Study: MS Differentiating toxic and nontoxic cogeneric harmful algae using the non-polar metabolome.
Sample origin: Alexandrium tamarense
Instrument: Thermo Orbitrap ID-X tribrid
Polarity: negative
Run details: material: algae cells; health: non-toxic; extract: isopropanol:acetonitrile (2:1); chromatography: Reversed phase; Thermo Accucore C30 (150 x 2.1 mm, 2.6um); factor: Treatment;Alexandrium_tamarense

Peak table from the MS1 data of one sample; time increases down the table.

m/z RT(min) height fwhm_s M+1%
1134.534 5.76 1.2e5 6 -
1083.534 5.76 1.1e5 5 77
1027.530 5.76 7.8e4 6 -
1095.523 5.77 2.4e5 4 65
383.014 5.77 8.8e4 9 -
618.523 5.77 8.4e4 5 -
628.552 5.78 3.8e5 5 46
742.530 5.78 2.4e5 6 47
1896.084 5.78 1.4e5 4 87
937.534 5.78 1.4e5 6 64
1115.540 5.78 1.2e5 6 84
1041.499 5.78 1.0e5 6 92
1057.504 5.78 9.7e4 3 86
1179.552 5.78 9.1e4 6 88
1673.919 5.78 7.8e4 3 -
1119.515 5.79 4.1e5 6 67
1133.530 5.79 1.3e5 6 -
1071.520 5.79 1.2e5 4 54
1237.641 5.79 1.0e5 4 54
1132.471 5.79 9.8e4 3 -
1990.068 5.79 8.7e4 4 150
1197.543 5.79 8.6e4 5 72
173.436 5.80 1.7e5 11 -
200.859 5.80 1.6e5 14 -
1083.465 5.80 9.1e4 4 103
350.988 5.80 9.0e4 33 -
1231.718 5.80 7.7e4 9 122
449.023 5.80 7.6e4 47 -
969.523 5.81 1.4e5 12 -
615.008 5.81 7.7e4 15 -
1366.980 5.81 7.6e4 27 -
1549.084 5.82 4.1e5 4 128
722.525 5.82 1.3e5 4 -
451.002 5.82 1.2e5 3 -
1187.502 5.82 1.1e5 8 79
1906.050 5.82 1.1e5 4 128
750.515 5.82 1.1e5 3 -
1147.546 5.82 9.7e4 6 95
435.007 5.82 9.5e4 20 -
661.030 5.82 9.1e4 16 -
1503.075 5.82 9.0e4 2 74
731.594 5.82 7.8e4 5 -
988.710 5.83 2.9e5 4 37
619.019 5.83 7.8e4 47 -
825.605 5.84 1.5e5 7 64
268.986 5.84 1.0e5 21 -
627.531 5.85 1.5e5 4 -
683.518 5.85 1.2e5 6 -
795.489 5.85 8.2e4 3 -
872.564 5.85 7.9e4 4 -
748.503 5.86 2.1e5 4 -
250.995 5.86 1.1e5 22 -
608.526 5.86 1.1e5 4 -
989.490 5.86 9.3e4 3 -
218.989 5.86 8.4e4 29 -
1009.555 5.86 2.5e5 5 74
775.621 5.86 1.6e5 6 64
921.503 5.87 4.3e5 6 76
551.517 5.87 1.9e5 6 44
368.999 5.87 1.0e5 8 -
440.998 5.87 8.5e4 19 -
680.515 5.88 3.2e5 5 -
248.961 5.88 2.6e5 7 -
1258.005 5.88 2.0e5 4 81
1957.070 5.88 1.5e5 4 120
970.527 5.88 1.4e5 10 -
981.524 5.88 1.2e5 5 -
987.561 5.88 1.2e5 3 39
300.992 5.88 1.1e5 6 -
601.029 5.88 9.1e4 21 -
1576.049 5.88 8.9e4 3 85
341.145 5.88 8.7e4 20 -
1009.504 5.88 7.7e4 5 -
665.042 5.88 7.6e4 44 -
1086.518 5.89 2.4e5 5 79
1662.872 5.89 1.4e5 4 94
397.889 5.89 1.2e5 7 -
1053.533 5.89 1.2e5 2 -
519.027 5.89 9.8e4 8 -
451.039 5.89 9.1e4 23 -
953.529 5.89 8.9e4 5 -
156.981 5.90 1.4e5 8 -
273.017 5.90 1.0e5 34 -
370.994 5.90 7.7e4 49 -
561.036 5.90 7.7e4 18 -
159.975 5.91 3.1e5 8 -
969.524 5.91 1.4e5 6 -
1123.710 5.91 1.2e5 4 67
1008.502 5.91 9.3e4 6 -
351.008 5.91 8.6e4 6 -
699.568 5.92 2.7e5 4 51
816.577 5.92 1.6e5 7 -
384.935 5.92 7.5e4 21 -
1002.536 5.93 1.5e5 4 71
1069.613 5.93 1.2e5 3 74
465.018 5.93 9.3e4 16 -
452.923 5.93 7.6e4 13 -
581.022 5.93 7.5e4 21 -
883.524 5.94 4.4e5 4 59
672.871 5.94 9.6e4 3 -
408.991 5.94 8.5e4 11 -
1368.731 5.95 2.6e5 6 88
1404.733 5.95 8.6e4 3 -
997.555 5.96 3.6e5 5 72
687.568 5.96 2.2e5 6 46
912.504 5.96 1.2e5 4 34
1382.750 5.96 1.1e5 7 83
733.574 5.96 8.9e4 6 49
1097.698 5.98 1.2e5 6 80
1027.566 5.99 3.4e5 5 61
977.490 5.99 2.0e5 5 64
809.609 5.99 1.7e5 8 69
242.987 5.99 1.1e5 21 -
194.989 5.99 9.0e4 17 -
1253.781 5.99 9.0e4 6 -
1109.773 5.99 8.3e4 4 80
283.001 5.99 8.1e4 14 -
499.020 5.99 7.8e4 21 -
1145.731 5.99 2.0e5 4 84
487.020 5.99 1.2e5 23 -
423.007 5.99 1.2e5 23 -
358.994 5.99 1.2e5 16 -
241.011 5.99 1.0e5 21 -
303.007 5.99 7.9e4 8 -
565.011 5.99 7.6e4 18 -
262.995 5.99 7.6e4 16 -
1252.777 6.01 1.0e5 5 -
368.999 6.01 7.5e4 7 -
212.911 6.03 1.5e5 24 -
1113.560 6.03 1.1e5 4 -
1145.567 6.03 8.6e4 4 102
985.548 6.04 1.8e5 4 62
455.014 6.04 1.3e5 23 -
986.542 6.04 1.0e5 6 -
335.013 6.04 8.1e4 22 -
403.001 6.04 7.9e4 39 -
1209.580 6.04 7.5e4 3 81
1131.552 6.05 2.0e5 4 73
473.005 6.05 1.0e5 14 -
356.998 6.05 9.0e4 7 -
1127.577 6.05 8.5e4 4 94
569.022 6.05 8.2e4 15 -
320.998 6.05 8.1e4 21 -
1013.570 6.05 7.8e4 14 -
173.436 6.07 8.8e4 2 -
369.035 6.08 9.1e4 4 -
719.594 6.09 1.5e5 4 42
192.989 6.09 1.2e5 43 -
485.005 6.09 7.7e4 44 -
749.499 6.10 8.8e4 4 -
515.016 6.10 8.7e4 10 -
791.616 6.11 8.0e4 4 60
681.512 6.11 2.0e5 5 -
226.995 6.11 9.3e4 18 -
316.948 6.11 9.0e4 6 -
418.996 6.11 8.4e4 19 -
593.082 6.11 8.0e4 4 -
305.023 6.11 7.8e4 4 -
752.531 6.12 3.4e5 4 41
638.553 6.12 3.2e5 4 60
762.548 6.12 2.5e5 3 36
744.557 6.12 1.8e5 3 49
706.541 6.12 1.7e5 3 -
730.541 6.12 1.6e5 3 -
712.551 6.12 1.4e5 3 63
1142.098 6.12 1.2e5 2 -
826.561 6.12 1.1e5 3 49
387.026 6.12 1.1e5 23 -
794.554 6.12 7.7e4 3 -
724.540 6.13 3.6e5 3 58
566.551 6.13 3.4e5 4 39
1170.088 6.13 2.8e5 3 53
712.483 6.13 1.5e5 4 52
776.563 6.13 1.3e5 3 48
709.574 6.13 1.1e5 3 -
808.570 6.13 1.0e5 3 -
751.535 6.13 1.0e5 3 -
883.667 6.13 8.4e4 3 57
385.010 6.13 8.2e4 21 -
1563.136 6.14 2.0e5 5 118
566.543 6.14 9.9e4 5 -
1207.584 6.15 1.1e5 8 92
1215.534 6.15 1.0e5 2 -
1109.554 6.16 1.7e5 5 -
1018.513 6.16 1.7e5 4 60
1533.119 6.16 1.2e5 4 83
1331.849 6.16 1.1e5 4 -
1065.568 6.16 8.9e4 6 -
818.592 6.17 4.3e5 5 57
1265.672 6.17 1.5e5 8 -
1111.565 6.17 1.3e5 8 -
1005.548 6.17 1.1e5 7 -
173.435 6.18 2.4e5 9 -
1952.145 6.19 2.3e5 4 160
1191.740 6.19 1.1e5 8 -
1466.973 6.19 8.7e4 14 -
1084.566 6.19 8.5e4 6 -
697.878 6.19 8.3e4 4 -
1576.131 6.20 2.5e5 4 102
1002.475 6.20 1.7e5 6 -
